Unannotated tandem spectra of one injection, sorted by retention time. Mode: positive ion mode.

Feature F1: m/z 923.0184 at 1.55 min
other peaks: 229.9206, 245.9366, 250.9120, 319.9362, 321.9297, 341.9347, 433.9428, 453.9492, 543.9611, 545.9572, 657.9685, 678.9712, 790.9954. main peaks: 247.9325, 565.9611, 677.9779, 789.9908, 923.0130.

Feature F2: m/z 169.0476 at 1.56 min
other peaks: 85.1012, 92.9855, 107.0665, 109.0232, 123.0757, 126.0280, 128.0327, 142.0623, 150.9696, 151.0916, 153.0504, 155.0346, 166.9843. main peaks: 141.0559, 169.0509.

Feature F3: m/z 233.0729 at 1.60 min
main peaks: 81.0357, 93.0345, 105.0376, 152.0606, 155.0654, 158.9303, 159.9716, 163.0311, 173.0782, 185.0281, 197.0102, 203.0930, 217.0313, 219.0942, 225.0553.

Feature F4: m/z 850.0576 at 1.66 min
other peaks: 173.9974, 244.9398, 319.9398, 348.9688, 415.4899, 426.0976, 457.9556, 563.9698, 583.9844, 655.9764, 675.9912, 676.9739, 717.9395, 807.8796, 808.9988, 810.0085. main peaks: 808.0013, 850.0496.

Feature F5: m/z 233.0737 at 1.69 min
main peaks: 77.0371, 81.0700, 128.9778, 131.0202, 141.9926, 161.0961, 166.9918, 185.1105, 189.8860, 197.1211, 200.0658, 211.0186, 211.1168, 215.0194, 218.0708, 219.9338, 222.0292, 223.0674.

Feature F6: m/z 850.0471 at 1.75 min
other peaks: 149.9471, 175.9888, 245.9350, 297.9144, 299.9309, 307.0905, 319.9297, 462.0014, 543.9536, 563.9506, 655.9767, 675.9584, 693.9894, 695.9932, 809.0060, 810.0316. main peaks: 808.0011, 850.0547.

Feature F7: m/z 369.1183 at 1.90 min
other peaks: 138.0709, 179.0159, 179.0534, 182.0757, 190.0116, 195.0763, 234.0681, 254.0449, 259.0931, 278.0394, 289.1649, 290.8815, 306.1044, 333.0361, 339.2270, 359.0358, 367.1381. main peaks: 369.1133.

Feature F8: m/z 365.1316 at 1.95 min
other peaks: 133.0520, 153.1521, 154.0608, 181.0498, 208.0082, 219.0352, 224.0684, 228.0238, 239.0592, 270.0582, 275.0582, 307.9715, 326.0111, 347.1717, 351.1311, 363.1370, 363.1708. main peaks: 365.1365.

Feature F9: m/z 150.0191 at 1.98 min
other peaks: 81.0309, 83.0483, 84.9573, 89.0582, 95.0489, 99.0028, 106.0365, 123.0847, 126.9740, 132.0031, 139.9830, 146.0331. main peaks: 105.0326, 150.0159.

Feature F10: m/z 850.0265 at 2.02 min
other peaks: 175.9915, 236.9593, 245.9444, 247.9334, 263.9489, 319.9297, 359.0336, 429.9477, 452.9419, 563.9400, 655.9826, 675.9792, 694.0029, 696.9963, 807.9207, 809.0072, 809.9550. main peaks: 807.9995.

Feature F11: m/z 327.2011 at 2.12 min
other peaks: 134.0950, 148.9883, 149.0580, 158.1225, 163.0768, 221.1347, 223.1286, 224.1311, 239.1539, 253.0191, 258.9945, 261.0835, 268.0834, 325.1663. main peaks: 89.0588, 133.0865, 177.1145, 327.2044.

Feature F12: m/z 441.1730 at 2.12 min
other peaks: 118.0780, 167.0322, 233.1003, 254.1200, 259.0728, 314.0016, 319.9226, 337.0987, 345.0145, 351.1571, 383.9073, 399.0708, 399.1922, 417.0916, 424.0383, 425.9668, 439.0390. main peaks: 441.1711.

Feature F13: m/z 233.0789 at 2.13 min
other peaks: 99.0820, 105.0376, 139.0761, 146.9709, 157.0851, 171.1024, 178.0421, 178.9429, 178.9970, 179.0170, 181.0475, 181.9765, 197.0052, 214.1406, 215.0220, 227.1149, 231.2023. main peaks: 233.0800.

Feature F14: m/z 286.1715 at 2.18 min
other peaks: 88.0726, 99.0487, 103.0736, 131.0491, 176.9717, 188.1331, 205.0423, 225.0900, 231.0591, 235.0539, 239.1027, 247.9660, 249.1635, 251.0526, 260.1475, 260.8591, 267.1000. main peaks: 286.1725.

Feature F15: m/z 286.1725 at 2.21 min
main peaks: 102.0428, 107.0511, 114.1041, 146.0538, 149.1362, 159.0469, 179.0672, 197.0055, 207.0884, 225.0943, 244.9812, 246.1188, 255.1275, 265.0244, 270.1223, 275.0824, 277.1603, 284.1597.

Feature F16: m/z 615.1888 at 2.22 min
other peaks: 301.0724, 315.1234, 337.0520, 337.1571, 339.1145, 471.9654, 528.0930. main peaks: 337.1041, 338.1066.

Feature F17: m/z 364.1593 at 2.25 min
other peaks: 149.0259, 157.0536, 164.0753, 166.0863, 184.0915, 193.0862, 202.0579, 203.1076, 206.1239, 220.1222, 233.0898, 236.0519, 243.0981, 290.0777, 332.1952, 356.2015, 362.1660. main peaks: 202.1076.

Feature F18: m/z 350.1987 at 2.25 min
other peaks: 114.1017, 131.1303, 188.0852, 195.0850, 204.0946, 225.0911, 229.0750, 243.0908, 245.1460, 250.1110, 257.1642, 275.1696, 286.1819, 315.1222, 321.1820, 341.6945, 348.1161. main peaks: 350.1943.

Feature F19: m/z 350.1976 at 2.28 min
other peaks: 113.1319, 131.1285, 133.0816, 139.0801, 149.0624, 172.9506, 196.1072, 204.1031, 223.1083, 231.0964, 276.1696, 277.1568, 306.0993, 328.2375, 341.1895, 342.1052, 348.1779. main peaks: 350.1966.

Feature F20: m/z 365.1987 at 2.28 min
other peaks: 85.0997, 114.1023, 170.1198, 183.1034, 193.0553, 201.1254, 202.1094, 204.0983, 217.1188, 223.0873, 255.1018, 268.1614, 275.1679, 278.1663, 285.1124, 290.1700, 356.1987. main peaks: 365.2016.

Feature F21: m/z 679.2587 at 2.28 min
other peaks: 321.1392, 338.1006, 339.1078, 364.8275, 367.1318, 417.8808, 429.0739, 448.9996, 451.0432, 503.1624, 504.2166, 524.9029, 526.0138, 551.1340, 554.6133. main peaks: 337.1032, 365.1370, 366.1357.

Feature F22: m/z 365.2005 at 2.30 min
other peaks: 114.1003, 142.9725, 177.0541, 181.1098, 189.0568, 198.0228, 202.1074, 203.0792, 214.1261, 219.0703, 219.1052, 243.0967, 255.1022, 257.1038, 293.1824, 311.1715, 335.1013. main peaks: 365.1997.

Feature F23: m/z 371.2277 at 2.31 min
other peaks: 149.0595, 179.0006, 185.0005, 198.9997, 215.1865, 237.1471, 243.0383, 300.0832, 309.1924, 327.1908, 363.6800, 368.0005, 369.2983. main peaks: 89.0605, 133.0849, 177.1125, 369.1890, 371.2242.

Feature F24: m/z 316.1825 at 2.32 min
other peaks: 105.0340, 114.1028, 130.0981, 150.0640. main peaks: 149.0594, 316.1819.

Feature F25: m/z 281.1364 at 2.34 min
other peaks: 124.0848, 130.0679, 139.0088, 141.1276, 148.0501, 161.0935, 177.1693, 183.1425, 197.0110, 218.0875, 231.8693, 232.9353, 240.9041, 258.8899, 265.0548, 265.1412, 279.1229. main peaks: 281.1384.

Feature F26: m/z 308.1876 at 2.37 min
other peaks: 114.1011, 131.1290, 137.0602, 149.0622, 152.0901, 161.0597, 165.0861, 166.0920, 176.0683, 177.0475, 181.0828, 189.0528, 191.0685, 219.0697, 229.1290, 299.1780, 299.6733. main peaks: 308.1862.

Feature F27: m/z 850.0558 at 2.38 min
other peaks: 189.0512, 243.9398, 317.9406, 329.1405, 337.1084, 359.9503, 486.4251, 514.9430, 543.9641, 563.9722, 635.9590, 675.9778, 693.9772, 807.8683, 809.0018, 810.0118. main peaks: 808.0012, 850.0497.

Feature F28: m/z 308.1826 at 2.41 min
other peaks: 105.0344, 137.0594, 140.9849, 157.1080, 165.0849, 167.0625, 191.1302, 203.0743, 209.0902, 229.1242, 234.1200, 235.0710, 241.0382, 248.9123, 263.1415, 271.1679, 299.6703. main peaks: 308.1863.

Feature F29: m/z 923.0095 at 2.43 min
other peaks: 229.9207, 245.9380, 247.9322, 250.9116, 319.9346, 321.9299, 433.9418, 451.9488, 453.9489, 454.9323, 545.9528, 565.9617, 657.9739, 678.9730, 790.9918. main peaks: 677.9766, 789.9910, 923.0147.

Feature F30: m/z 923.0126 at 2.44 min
other peaks: 245.9373, 247.9338, 248.9184, 250.9116, 321.9300, 341.9359, 433.9423, 451.9537, 453.9480, 545.9604, 565.9597, 566.9531, 657.9741, 678.9803, 790.9905. main peaks: 677.9760, 789.9899, 923.0137.

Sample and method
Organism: Homo sapiens
Instrument: maXis
Preparation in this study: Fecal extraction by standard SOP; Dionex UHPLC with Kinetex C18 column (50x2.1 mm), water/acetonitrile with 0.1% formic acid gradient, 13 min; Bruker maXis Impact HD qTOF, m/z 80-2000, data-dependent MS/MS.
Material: feces
Dataset: Danone fermentation study
MassIVE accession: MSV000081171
